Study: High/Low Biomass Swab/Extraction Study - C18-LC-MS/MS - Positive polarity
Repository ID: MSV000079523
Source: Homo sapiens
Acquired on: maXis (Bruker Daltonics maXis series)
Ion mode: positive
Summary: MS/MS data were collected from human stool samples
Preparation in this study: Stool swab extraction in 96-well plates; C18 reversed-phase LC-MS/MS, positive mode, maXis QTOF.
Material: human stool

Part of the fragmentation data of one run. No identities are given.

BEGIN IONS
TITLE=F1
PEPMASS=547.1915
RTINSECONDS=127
119.1494 9
183.1044 7
189.0108 8
201.0485 7
217.1130 7
228.0515 10
233.0802 14
262.9762 13
290.0920 8
291.0851 8
292.1104 13
301.0189 8
315.1478 10
325.1114 9
327.1040 8
337.1083 100
338.1095 49
339.1183 10
354.1868 7
391.0533 7
398.1424 11
407.0569 12
415.1852 8
430.1281 9
431.1596 9
479.9377 10
527.0073 12
527.0757 8
END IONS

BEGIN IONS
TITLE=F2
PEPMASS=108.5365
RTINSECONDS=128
87.0076 100
95.0098 88
97.0261 100
100.0138 51
END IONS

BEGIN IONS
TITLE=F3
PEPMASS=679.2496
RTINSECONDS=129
153.0541 12
165.0244 10
215.0583 11
244.9041 11
245.0285 10
284.9542 11
303.1059 11
304.9745 10
317.9209 11
333.0857 12
335.1026 15
337.1031 85
338.1151 10
365.1342 100
366.1891 10
391.0493 10
399.1665 10
402.0834 11
414.0758 11
426.5112 13
451.1650 16
459.1051 14
470.9725 10
495.0244 12
503.0857 18
527.1989 12
532.8333 10
570.6220 12
END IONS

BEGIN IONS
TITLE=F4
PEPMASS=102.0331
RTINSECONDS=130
79.0178 18
79.9126 4
82.0128 7
84.9584 8
88.0227 100
89.0220 10
97.0280 21
99.0300 7
102.0341 7
END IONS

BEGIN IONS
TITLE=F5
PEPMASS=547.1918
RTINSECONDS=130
163.0788 13
172.1018 12
201.0850 10
203.0605 10
219.1124 10
228.9980 11
233.0757 13
233.1081 13
238.9174 13
254.0924 11
268.0720 14
311.1228 10
323.0782 11
328.1114 13
337.1031 100
338.1059 53
339.1019 11
339.9458 10
353.0500 11
355.0551 10
366.1395 12
416.0563 14
427.2668 11
447.2586 13
489.0881 13
500.4845 11
512.3317 12
526.9886 10
END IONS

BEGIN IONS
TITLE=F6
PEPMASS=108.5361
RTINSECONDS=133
87.0019 63
92.2204 5
98.5129 100
98.5912 10
98.6642 26
98.8183 31
106.0328 45
END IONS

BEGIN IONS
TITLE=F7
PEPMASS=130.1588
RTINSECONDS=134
83.0840 11
87.0446 11
98.9469 9
102.0682 9
102.9700 8
113.9637 9
120.0364 13
125.0231 12
127.0319 9
130.1575 100
END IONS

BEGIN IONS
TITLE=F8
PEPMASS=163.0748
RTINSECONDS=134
83.9926 41
86.9630 44
97.9936 16
105.0336 68
116.0018 46
121.0252 35
121.9741 40
125.9898 55
131.8634 7
131.9730 23
138.9878 31
139.9796 63
140.0623 59
140.9861 33
143.9930 35
149.9900 25
150.8044 39
151.0413 15
151.1366 19
152.0325 30
157.0198 20
163.0773 100
END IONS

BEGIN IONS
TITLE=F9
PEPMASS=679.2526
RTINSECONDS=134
185.0843 12
205.0172 12
211.7675 12
256.0929 13
301.0566 13
313.0615 14
333.0492 15
335.0769 11
337.0486 14
337.1006 62
339.1068 12
355.0551 18
365.1362 100
366.1397 46
367.1379 18
371.0021 12
379.0489 13
411.0669 14
439.0969 12
439.2094 13
445.1334 12
449.0852 14
514.1467 15
540.0995 14
552.1656 12
576.9700 12
581.2712 13
611.3751 16
END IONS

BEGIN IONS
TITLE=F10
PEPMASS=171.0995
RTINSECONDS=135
84.9585 19
93.0682 18
95.0524 21
100.0635 12
111.0809 6
125.9906 22
130.0022 19
135.0468 14
135.0870 19
139.0407 18
141.0524 14
142.0611 17
142.9929 14
147.9493 13
148.9716 15
150.0169 12
152.9680 15
153.0959 19
155.1049 17
159.0494 23
162.0750 21
167.0406 18
171.0971 100
END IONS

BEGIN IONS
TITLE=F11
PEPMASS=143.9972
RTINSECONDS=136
81.0685 34
84.9597 80
87.9019 39
94.1107 35
97.0672 26
97.1035 43
97.8996 3
98.0826 38
100.0178 34
103.0481 38
107.0880 100
115.0787 40
116.9654 32
121.9610 18
122.0229 42
124.9565 19
125.0588 45
125.1015 72
125.9809 17
125.9988 40
126.9849 29
127.0409 30
127.0566 58
127.0761 34
132.0234 40
139.0571 40
141.0524 21
END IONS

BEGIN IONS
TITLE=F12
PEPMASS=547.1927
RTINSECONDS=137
107.0858 14
149.0638 13
180.9959 11
197.0123 13
223.0976 13
225.0708 12
232.0197 19
233.0811 34
245.0628 11
293.0115 12
295.1185 13
300.1296 15
309.1203 12
325.0397 14
337.1046 100
337.1475 12
338.1056 29
357.8519 18
360.1234 12
365.1360 30
366.1473 11
372.0793 12
379.1151 12
431.6592 12
507.0781 12
527.4957 16
533.0400 16
537.7553 15
END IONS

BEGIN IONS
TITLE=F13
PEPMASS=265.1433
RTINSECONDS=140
93.0702 54
97.0281 61
111.1186 51
121.1040 81
133.1199 80
139.0360 51
159.0795 54
163.1094 58
165.0602 58
166.0912 52
172.0967 69
175.0487 58
175.1142 51
189.0245 51
197.0374 63
198.0322 53
201.1303 65
207.1466 54
216.0654 66
217.0368 56
241.0365 55
246.0536 70
247.1420 76
249.1180 67
249.1507 89
252.0494 55
257.0733 57
265.1431 100
END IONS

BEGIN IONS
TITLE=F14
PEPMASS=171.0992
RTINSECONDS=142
84.9612 7
93.0721 20
95.1086 11
102.9721 23
105.0341 15
107.0940 25
108.0921 20
111.9858 16
113.9404 15
118.0710 16
125.0943 16
127.0319 44
149.8270 8
150.0144 15
151.9590 12
153.0898 26
156.0771 21
160.0589 24
161.0540 7
167.9823 14
171.0979 100
END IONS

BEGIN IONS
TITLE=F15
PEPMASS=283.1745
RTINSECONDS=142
85.0272 30
89.0585 74
95.0843 27
111.0976 30
115.0765 35
131.1043 27
133.0843 76
143.0047 34
160.9827 32
163.1118 31
175.0486 29
177.1198 33
179.0485 32
184.0741 29
195.1236 32
197.0290 28
200.0545 29
200.1248 33
206.0777 30
218.0865 28
231.0395 27
234.8538 26
235.0458 35
241.0580 32
252.9402 36
254.0513 35
267.0871 45
283.1750 100
END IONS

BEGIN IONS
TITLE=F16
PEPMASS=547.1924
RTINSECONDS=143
135.0491 11
149.0589 10
163.0772 10
181.0493 10
217.0881 11
233.0774 15
242.0870 11
249.1120 10
257.0786 11
269.0625 10
300.0331 10
315.1371 11
319.1183 10
326.6761 12
331.1125 12
333.1763 13
337.1048 100
338.1095 14
349.1413 16
350.0753 11
360.9386 10
363.1668 11
381.1112 10
381.1461 12
401.1032 11
432.1672 10
507.2996 10
543.9509 10
END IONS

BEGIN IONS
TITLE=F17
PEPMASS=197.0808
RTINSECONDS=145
84.0473 14
94.0702 14
105.0341 28
106.9891 13
108.1273 13
109.1032 14
111.0829 16
117.0686 15
120.0822 15
125.0587 17
134.9429 13
137.0552 17
138.0748 15
148.0339 13
151.0375 45
152.0402 27
155.0034 16
157.9980 13
163.0738 18
171.0316 15
178.0602 19
179.0681 27
180.1116 22
181.0868 24
181.8340 21
186.0729 15
189.0654 13
197.0821 100
END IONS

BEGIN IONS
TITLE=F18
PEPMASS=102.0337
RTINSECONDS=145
78.8957 22
79.0169 69
84.9135 12
84.9630 29
88.0231 100
97.0170 28
97.0298 74
100.0297 33
END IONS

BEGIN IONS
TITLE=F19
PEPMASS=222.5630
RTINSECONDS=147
113.0889 54
124.1621 52
127.0768 68
143.0214 54
146.0690 63
149.0468 60
151.0512 65
154.0643 65
158.0555 84
160.0363 60
166.0937 56
168.0365 61
169.0535 76
172.0915 56
177.0906 56
178.0523 89
180.1170 65
182.0728 100
187.1332 71
191.0361 61
194.9971 54
195.0665 57
199.0155 72
199.0351 52
205.1398 63
211.0609 76
212.0484 74
213.0890 80
END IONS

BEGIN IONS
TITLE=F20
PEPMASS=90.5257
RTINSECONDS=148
79.0176 50
83.0261 44
88.0248 100
88.8757 15
END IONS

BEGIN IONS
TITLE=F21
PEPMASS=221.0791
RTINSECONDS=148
109.0181 24
113.9892 22
123.1120 21
129.1132 32
136.1117 19
137.0667 30
149.0759 25
150.0461 23
153.0467 31
159.0894 20
162.0420 32
163.0788 18
169.0431 23
175.0381 21
185.0519 23
188.0334 23
199.0042 21
199.0603 24
200.0629 29
201.0428 22
203.1306 49
205.1076 29
205.1194 21
205.1232 26
209.0624 27
210.0667 29
210.0774 28
221.0794 100
END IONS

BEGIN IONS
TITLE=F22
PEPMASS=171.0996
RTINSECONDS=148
83.0859 24
88.0510 33
95.0814 53
107.0858 43
109.1032 55
124.0846 57
125.0965 43
129.0273 50
130.0071 37
132.0005 24
139.0500 40
141.9771 30
143.0594 42
148.0194 23
148.0557 38
150.1221 19
153.0221 17
153.0590 31
153.0934 39
159.0619 57
159.0919 21
160.0161 43
160.0790 35
162.0041 43
165.9989 37
171.0996 100
END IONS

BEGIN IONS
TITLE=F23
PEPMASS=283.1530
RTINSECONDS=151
88.9901 17
99.0472 19
100.0495 21
121.0711 17
139.0430 17
140.1494 18
149.0953 21
155.1767 16
161.0968 15
173.0640 15
179.0734 15
185.1195 19
189.0927 24
193.1219 15
196.0005 17
197.1015 15
202.0617 17
209.1859 16
211.0650 18
223.0321 16
227.0795 16
227.2563 18
249.1631 18
265.0305 20
265.1509 27
267.0605 17
267.1548 34
283.1538 100
END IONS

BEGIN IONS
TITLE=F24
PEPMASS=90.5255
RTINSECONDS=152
79.0132 59
79.3910 34
88.0230 50
88.5218 9
90.5233 100
END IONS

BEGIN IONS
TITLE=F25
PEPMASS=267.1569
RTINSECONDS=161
83.0858 19
123.0458 22
134.0827 22
135.1207 23
137.0597 20
145.1022 27
147.1185 27
150.1020 20
153.0958 24
156.0546 19
169.2059 20
173.0954 20
198.1272 26
204.1442 20
209.0802 19
216.0842 27
219.0800 21
221.1211 20
232.1013 18
233.0534 20
238.0944 19
243.1553 19
244.0956 19
249.1113 62
249.1523 20
254.2857 19
257.0196 28
267.1546 100
END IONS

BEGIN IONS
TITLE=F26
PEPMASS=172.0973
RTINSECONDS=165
83.0878 19
97.9980 15
109.1032 16
113.0573 22
125.0989 12
125.9833 11
129.0952 18
131.9321 16
135.0493 17
136.9621 14
137.0971 11
140.0131 13
140.0625 14
149.9440 14
150.0150 11
151.0391 16
153.0223 11
154.0975 18
154.1243 22
154.9763 11
155.1868 16
156.1120 11
158.0756 15
159.0680 17
160.0389 11
160.0767 16
169.0692 12
172.0996 100
END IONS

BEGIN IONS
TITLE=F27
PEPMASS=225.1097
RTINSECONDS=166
92.9378 20
109.0657 20
109.1012 13
111.0431 17
119.0854 14
121.0602 17
123.0856 16
127.0841 17
133.1015 19
143.1058 22
149.0322 21
151.1122 20
160.0212 16
161.0626 36
165.0525 13
165.0867 27
165.1317 34
166.0911 15
167.1073 16
169.0844 21
169.9412 13
183.0784 20
189.0955 15
190.1303 14
197.0457 14
205.0914 21
207.1074 22
225.1095 100
END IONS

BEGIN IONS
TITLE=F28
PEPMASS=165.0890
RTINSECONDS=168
77.0384 49
84.9606 63
91.0386 50
95.0853 74
99.0399 43
105.0355 100
109.0638 51
114.9720 45
119.0005 58
121.0974 37
123.0811 50
126.0456 58
126.9692 60
131.0064 75
133.0625 69
141.9818 80
142.9572 52
144.0670 63
147.0390 50
148.0381 46
149.0128 40
149.0929 37
150.1678 42
154.0395 47
162.0041 52
162.0598 49
163.0204 36
165.0861 86
END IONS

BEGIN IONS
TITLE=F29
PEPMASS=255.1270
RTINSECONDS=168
97.0770 19
99.0438 16
111.0758 17
121.0602 16
122.8518 17
133.0854 26
151.0389 17
151.0804 17
163.0788 17
172.0997 100
173.0630 18
177.1170 19
177.1541 17
193.1198 21
195.0164 20
195.0970 48
205.0344 17
208.1234 16
213.0773 22
225.0827 24
235.0915 17
237.0352 32
237.1529 58
238.0793 20
238.1528 17
239.1248 19
240.1143 19
245.1125 17
END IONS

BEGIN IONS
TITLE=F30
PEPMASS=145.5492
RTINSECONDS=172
97.0653 36
100.9925 37
102.0904 39
103.8983 40
104.0083 100
106.0248 8
115.0404 42
115.9988 35
121.9655 28
122.0173 68
123.0459 33
124.9944 50
126.0435 35
127.0051 22
130.9997 37
131.9572 27
132.0668 32
135.0839 39
END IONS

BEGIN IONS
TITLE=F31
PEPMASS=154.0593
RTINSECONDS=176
82.0423 7
95.0873 5
97.0751 5
97.1045 6
101.0364 6
107.0889 6
108.9932 5
109.0498 5
109.1064 7
109.9606 5
111.0411 5
119.0488 10
121.0436 15
122.9754 7
127.0337 42
128.0334 6
129.0406 8
129.0658 9
136.0747 7
141.0512 18
143.0571 5
150.8192 7
151.0317 7
151.0488 6
154.0602 100
END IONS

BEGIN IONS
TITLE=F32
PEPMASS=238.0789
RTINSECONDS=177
95.0485 16
120.0801 17
141.0524 16
142.0553 17
151.0390 19
159.0494 18
163.0754 34
163.1170 21
164.1088 22
168.1138 15
170.0450 20
173.0762 16
175.0698 18
181.0200 16
187.0865 16
189.0546 20
189.0911 27
191.1434 20
201.0909 48
209.0941 19
209.1459 16
213.0542 18
215.0584 16
217.0983 19
219.1032 59
220.1114 16
224.0787 18
238.0782 100
END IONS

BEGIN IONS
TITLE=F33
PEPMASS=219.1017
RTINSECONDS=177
105.0333 11
105.0709 14
139.0384 11
141.0652 17
155.9728 11
158.0905 14
160.0464 11
161.0995 15
162.0067 13
167.0509 12
174.0633 18
175.0755 14
176.0840 13
179.0513 12
185.0736 11
185.1142 12
186.0741 16
187.0751 12
188.0645 14
189.0920 36
191.0104 11
195.0471 12
195.0776 14
197.0235 13
201.1145 19
205.1313 16
217.1481 12
219.1043 100
END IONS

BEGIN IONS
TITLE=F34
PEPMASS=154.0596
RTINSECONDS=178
79.0513 3
82.0417 3
95.0447 3
96.9185 4
109.1012 3
112.0069 3
113.9618 4
121.0436 6
121.0713 4
127.0354 11
128.0379 4
129.0387 4
135.0423 4
135.0793 3
135.1139 3
136.0283 6
136.0585 4
137.0435 3
137.0692 4
137.0971 3
139.0337 4
141.0504 12
142.0526 5
151.0417 3
152.0547 3
154.0595 100
END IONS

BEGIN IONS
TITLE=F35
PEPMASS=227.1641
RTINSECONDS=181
81.8815 44
99.0835 37
100.0452 42
113.0149 41
123.0800 61
123.1165 40
124.0868 36
127.1142 44
149.0607 75
151.1109 62
153.0910 100
165.0525 58
165.0985 43
173.1311 36
179.0885 48
180.0183 36
183.1071 45
191.1443 89
193.1248 42
194.0377 43
195.0693 40
208.0941 36
208.1512 45
209.1114 43
209.1524 97
210.1610 47
211.0998 63
216.0713 38
END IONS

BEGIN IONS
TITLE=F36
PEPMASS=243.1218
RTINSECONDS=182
111.0830 58
123.0819 75
125.0956 48
133.1062 45
139.0759 46
139.1134 69
143.1094 49
149.0945 69
157.1021 49
160.9834 43
167.1125 53
169.0845 42
173.0422 49
175.0724 54
179.0539 47
179.1062 56
183.1023 84
183.1293 46
183.9825 43
185.0844 44
207.1058 47
207.1336 68
208.8125 56
215.1342 46
225.1175 44
225.1723 68
227.1696 68
243.1187 100
END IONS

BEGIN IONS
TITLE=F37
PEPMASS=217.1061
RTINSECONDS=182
109.1012 26
113.0974 25
115.8564 23
121.1106 34
149.0250 24
149.0711 26
151.0561 26
157.0947 29
160.0338 26
161.0011 32
161.0591 24
169.1905 25
171.1539 39
175.0619 26
176.0919 27
181.1233 53
183.0694 28
185.0899 27
187.0588 26
194.0294 23
194.0515 25
195.0443 51
204.0563 36
205.0800 25
207.0594 25
215.0186 27
215.0584 23
217.1053 100
END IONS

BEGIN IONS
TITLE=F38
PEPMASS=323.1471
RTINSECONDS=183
99.0577 34
105.0688 26
138.0648 32
140.0459 31
149.0565 27
167.0714 28
170.0527 27
181.0503 28
182.0620 28
237.0404 27
237.0894 27
239.1849 27
240.0590 35
247.0869 26
257.0612 27
261.1415 44
266.0739 28
286.2579 32
287.0557 32
289.1854 27
290.0919 28
290.1326 31
299.0971 36
304.1522 28
307.1665 32
308.0236 29
314.1037 27
323.1488 100
END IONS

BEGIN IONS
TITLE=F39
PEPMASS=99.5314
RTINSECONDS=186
87.0002 31
88.0237 100
97.0297 73
END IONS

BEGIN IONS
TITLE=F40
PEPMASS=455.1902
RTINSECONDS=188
85.0305 17
87.0503 16
99.0480 17
103.0397 39
107.0493 22
109.0293 23
114.0679 16
127.0388 100
128.0477 18
145.0477 35
145.0999 14
163.0642 16
181.0475 17
187.0607 23
187.1649 15
227.0978 14
234.0776 15
253.0645 15
254.1022 24
257.1138 17
271.0781 25
289.0944 17
293.1329 16
302.1377 15
441.2122 14
453.2397 24
453.3383 14
455.1837 18
END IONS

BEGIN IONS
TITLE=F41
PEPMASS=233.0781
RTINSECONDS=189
105.0352 16
111.0787 14
119.1081 13
120.0822 13
123.0789 12
133.0969 15
159.0769 13
167.0045 14
167.0328 12
171.0757 16
172.1000 16
177.0233 17
182.0351 13
184.1038 17
191.0278 17
191.0608 14
191.0828 17
193.0473 18
197.1490 14
207.0492 16
208.1033 12
209.0652 13
213.0860 16
214.1117 17
215.0919 12
217.1144 16
221.0860 20
233.0791 100
END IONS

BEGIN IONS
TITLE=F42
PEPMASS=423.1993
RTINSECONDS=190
123.0463 13
123.0845 6
137.0528 7
163.0749 16
167.0714 100
168.0745 14
193.0869 10
201.0870 8
205.0943 6
223.1351 9
233.1173 10
237.1092 7
251.1395 6
263.1255 6
295.1526 6
322.1035 6
323.1325 11
332.0690 7
340.1073 6
355.1505 17
356.1588 12
370.1616 6
387.1817 14
388.1967 7
389.1823 7
402.1153 7
406.1956 9
421.2038 7
END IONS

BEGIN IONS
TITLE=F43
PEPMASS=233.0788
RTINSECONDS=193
87.0466 7
121.0254 8
124.9922 8
125.1056 8
133.0989 11
139.0736 7
143.0358 6
151.0708 7
161.0892 6
163.0714 8
168.1165 8
172.0977 16
184.0744 6
185.9864 7
193.1056 7
195.9312 9
197.1169 15
197.1632 7
200.0801 8
201.1022 9
214.0858 7
215.1251 20
217.1102 9
221.1008 9
222.0478 6
223.0666 10
229.0826 6
233.0774 100
END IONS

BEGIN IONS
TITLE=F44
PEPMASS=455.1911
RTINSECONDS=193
85.0268 24
103.0372 73
109.0278 28
125.0567 20
127.0384 100
153.0838 23
179.0860 21
187.0588 50
205.1227 23
210.0729 20
213.0805 36
215.0583 20
221.0150 19
233.1195 27
254.1435 21
271.0799 23
289.0989 22
297.0911 21
298.1046 20
353.1476 22
359.1433 39
360.2029 24
360.4218 22
373.1312 21
379.1386 21
380.1313 23
383.1170 24
453.2686 37
END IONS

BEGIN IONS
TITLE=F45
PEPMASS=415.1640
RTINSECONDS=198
109.0327 24
125.0944 30
139.0817 34
151.0854 23
153.0296 23
170.9172 24
181.0507 22
190.0948 31
191.0389 25
206.1349 22
209.0481 23
225.1186 41
227.0576 95
230.1037 21
241.1384 21
245.0715 58
248.1225 21
251.1034 26
263.0776 100
297.0994 23
313.1028 22
320.1298 21
322.1963 23
359.2222 26
369.0634 21
397.2067 23
413.1782 22
415.1640 87
END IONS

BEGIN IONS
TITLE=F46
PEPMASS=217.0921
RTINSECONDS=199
87.0447 73
95.0843 69
105.0331 100
106.0391 66
107.0838 78
111.0809 61
131.9480 52
137.9410 87
139.1111 61
141.9795 60
143.9908 49
153.0222 49
160.9960 60
175.0408 61
176.9346 52
179.0007 55
181.1270 51
192.9701 49
195.0499 74
195.0693 56
196.0925 53
198.0406 74
199.0604 59
203.0862 53
204.0847 53
205.0715 68
207.0665 55
215.0759 75
END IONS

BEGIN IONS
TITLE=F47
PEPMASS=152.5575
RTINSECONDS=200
93.0703 55
107.0818 45
110.0608 33
124.0892 87
129.0411 54
131.0066 53
132.0601 34
135.0826 100
139.0455 53
140.0390 65
141.0478 61
150.0195 79
END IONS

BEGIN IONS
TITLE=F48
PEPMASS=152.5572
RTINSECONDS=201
107.0848 64
109.1034 55
111.0789 81
114.0361 72
125.1011 30
130.0458 85
135.0862 81
135.1047 57
141.0501 82
144.0506 78
145.0497 100
145.1288 18
END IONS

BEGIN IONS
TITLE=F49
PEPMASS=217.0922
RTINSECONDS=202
81.0668 48
87.0577 48
93.0683 49
99.0835 49
105.0343 61
111.1208 59
141.0903 48
150.0755 56
153.0272 51
153.0862 48
158.0843 100
165.0808 61
171.1020 51
172.0943 54
175.0305 49
183.1028 64
186.0705 78
187.0426 58
189.0684 68
193.0476 57
195.0501 57
197.0320 51
199.0974 67
204.0906 58
207.0952 69
208.0835 72
208.1552 63
211.0711 77
END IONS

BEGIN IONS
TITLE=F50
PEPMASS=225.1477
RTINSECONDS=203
97.0635 20
109.0992 21
109.1262 17
111.0453 18
127.1096 31
137.0971 34
139.0731 20
149.0736 27
152.1062 25
174.1110 18
175.0777 19
179.1099 24
193.0836 22
194.0876 22
195.0999 21
197.0068 18
197.0654 20
201.0796 19
202.0336 17
202.0845 20
205.0602 21
206.0750 20
207.0580 17
207.1123 17
207.1390 25
209.0827 20
209.1548 17
225.1457 100
END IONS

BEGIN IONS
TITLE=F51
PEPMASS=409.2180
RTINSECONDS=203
95.0873 16
99.0419 16
111.0621 16
121.0997 16
127.0746 18
134.0898 26
150.1046 19
152.9927 17
164.1169 16
165.0909 24
174.0585 19
174.0978 16
183.0978 18
201.0768 22
213.1239 18
223.0918 36
225.1127 16
256.0996 18
268.0592 17
301.6782 22
317.1629 17
326.1017 17
336.1554 17
351.1812 32
398.1267 19
407.2054 46
407.2435 24
409.2188 100
END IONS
